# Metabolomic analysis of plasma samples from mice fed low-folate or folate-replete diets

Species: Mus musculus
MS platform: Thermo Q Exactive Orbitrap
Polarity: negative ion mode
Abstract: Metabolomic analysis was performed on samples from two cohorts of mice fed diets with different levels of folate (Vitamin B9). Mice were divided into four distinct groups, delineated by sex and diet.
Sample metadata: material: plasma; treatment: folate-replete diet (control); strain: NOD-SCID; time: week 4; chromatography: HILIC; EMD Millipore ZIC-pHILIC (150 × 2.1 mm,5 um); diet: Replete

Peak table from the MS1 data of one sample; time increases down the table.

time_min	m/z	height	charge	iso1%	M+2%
7.14	75.009	2.0e5	-	-	-
7.14	233.078	1.1e5	-	-	-
7.14	127.077	1.1e5	-	-	-
7.14	143.046	9.9e4	-	-	-
7.14	114.902	6.0e4	-	-	-
7.14	116.066	4.7e4	-	-	-
7.14	113.036	4.3e4	-	-	-
7.14	167.054	3.3e4	-	-	-
7.16	157.026	5.6e4	-	-	-
7.16	241.120	5.5e4	-	-	-
7.16	180.034	4.5e4	-	-	-
7.16	355.099	3.9e4	-	-	-
7.18	868.696	2.9e5	-	-	-
7.18	116.076	1.1e5	-	-	-
7.18	116.038	6.3e4	-	-	-
7.18	311.114	4.2e4	-	-	-
7.18	174.063	3.9e4	-	-	-
7.20	868.839	2.9e5	-	-	-
7.20	255.133	1.8e5	-	-	-
7.20	869.269	1.1e5	-	-	-
7.20	868.266	1.1e5	-	-	-
7.20	121.082	8.2e4	-	-	-
7.20	217.109	6.4e4	-	-	-
7.20	327.160	5.8e4	-	-	-
7.20	194.069	5.6e4	-	-	-
7.20	190.073	5.2e4	-	-	-
7.20	390.982	4.7e4	-	-	-
7.20	125.036	4.2e4	-	-	-
7.20	304.902	3.7e4	-	-	-
7.20	171.042	3.4e4	-	-	-
7.22	107.934	3.2e5	-	-	-
7.22	171.067	2.4e5	1	10	-
7.22	290.038	1.4e5	-	-	-
7.22	274.801	6.7e4	-	-	-
7.22	280.903	6.6e4	-	-	-
7.22	197.082	5.5e4	-	-	-
7.22	205.005	4.2e4	-	-	-
7.22	344.148	4.1e4	-	-	-
7.22	262.029	4.0e4	-	-	-
7.22	228.088	3.4e4	-	-	-
7.22	192.034	3.4e4	-	-	-
7.22	302.136	3.3e4	-	-	-
7.24	250.073	4.0e5	-	-	-
7.24	298.914	8.6e4	-	-	-
7.24	117.069	7.3e4	-	-	-
7.24	269.103	4.0e4	-	-	-
7.24	210.932	4.0e4	-	-	-
7.24	302.904	3.7e4	-	-	-
7.26	168.078	6.3e4	-	-	-
7.26	293.938	4.5e4	-	-	-
7.26	312.012	4.0e4	-	-	-
7.28	152.987	7.1e4	-	-	-
7.28	179.021	6.6e4	-	-	-
7.28	337.899	4.5e4	-	-	-
7.28	116.040	4.4e4	-	-	-
7.28	192.024	3.6e4	-	-	-
7.30	372.972	1.1e5	-	-	-
7.30	294.994	1.0e5	-	-	-
7.30	187.867	1.0e5	-	-	-
7.30	162.961	5.9e4	-	-	-
7.30	251.076	5.5e4	-	-	-
7.30	377.143	4.8e4	-	-	-
7.30	130.023	4.0e4	-	-	-
7.30	328.156	3.8e4	-	-	-
7.30	470.010	3.6e4	-	-	-
7.30	371.976	3.5e4	-	-	-
7.32	194.940	6.8e4	-	-	-
7.32	188.940	5.7e4	-	-	-
7.32	204.914	4.4e4	-	-	-
7.32	304.068	4.0e4	-	-	-
7.34	165.077	1.1e5	-	-	-
7.34	282.085	7.8e4	-	-	-
7.34	358.881	5.4e4	-	-	-
7.34	253.117	5.4e4	-	-	-
7.36	207.830	3.9e5	-	-	-
7.36	181.037	1.1e5	-	-	-
7.36	319.068	4.9e4	-	-	-
7.40	173.057	4.6e5	-	-	-
7.40	404.939	1.2e5	-	-	-
7.40	411.091	3.9e4	-	-	-
7.40	290.030	3.4e4	-	-	-
7.40	347.028	3.4e4	-	-	-
7.42	345.024	1.8e5	-	-	-
7.42	174.978	4.9e4	-	-	-
7.42	250.037	3.4e4	-	-	-
7.44	187.098	1.8e5	-	-	-
7.44	243.088	6.3e4	-	-	-
7.44	260.013	4.4e4	-	-	-
7.44	364.085	3.6e4	-	-	-
7.44	115.053	3.5e4	-	-	-
7.46	326.962	1.9e5	-	-	-
7.46	300.040	1.6e5	-	-	-
7.46	215.104	7.2e4	-	-	-
7.46	114.052	5.0e4	-	-	-
7.46	114.060	4.7e4	-	-	-
7.46	172.047	4.4e4	-	-	-
7.46	298.094	3.8e4	-	-	-
7.46	175.073	3.6e4	-	-	-
7.48	288.022	2.1e5	-	-	-
7.48	251.102	1.8e5	-	-	-
